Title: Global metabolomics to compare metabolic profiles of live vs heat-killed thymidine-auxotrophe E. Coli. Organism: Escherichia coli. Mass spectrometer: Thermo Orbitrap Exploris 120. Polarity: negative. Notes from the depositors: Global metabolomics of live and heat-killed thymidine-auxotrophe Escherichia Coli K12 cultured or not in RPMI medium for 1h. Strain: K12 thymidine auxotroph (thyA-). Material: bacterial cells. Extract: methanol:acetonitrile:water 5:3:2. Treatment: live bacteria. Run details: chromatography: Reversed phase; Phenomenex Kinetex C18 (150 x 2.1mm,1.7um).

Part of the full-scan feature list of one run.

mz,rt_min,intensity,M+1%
269.212,3.80,7.8e4,-
553.770,3.80,7.8e4,-
498.783,3.80,6.6e4,-
530.768,3.80,6.2e4,-
94.981,3.80,5.9e5,-
436.821,3.80,3.1e5,39
358.844,3.80,2.0e5,-
550.775,3.80,1.4e5,45
259.917,3.80,1.1e5,-
199.897,3.80,7.7e4,-
514.798,3.80,6.9e4,-
160.889,3.80,6.4e4,-
296.883,3.80,6.3e4,-
390.829,3.81,2.2e5,-
472.798,3.81,1.5e5,-
185.155,3.81,1.1e5,-
569.105,3.81,7.8e4,-
339.796,3.81,5.7e5,-
354.852,3.81,4.6e5,-
181.857,3.81,6.9e4,-
76.970,3.81,6.7e4,-
96.970,3.82,7.1e5,-
254.927,3.82,3.9e5,-
299.044,3.82,2.1e5,-
98.967,3.82,1.7e5,-
217.854,3.82,1.2e5,-
214.859,3.82,7.5e4,-
314.893,3.82,7.2e4,-
434.826,3.82,6.4e4,-
184.986,3.82,6.0e4,-
356.848,3.82,2.4e5,-
372.863,3.82,1.2e5,40
426.022,3.82,9.9e4,-
338.801,3.82,6.6e4,-
216.854,3.82,5.0e5,-
552.771,3.82,2.0e5,-
532.765,3.82,1.3e5,-
191.020,3.82,1.3e5,-
355.852,3.82,1.2e5,-
346.056,3.82,7.8e4,-
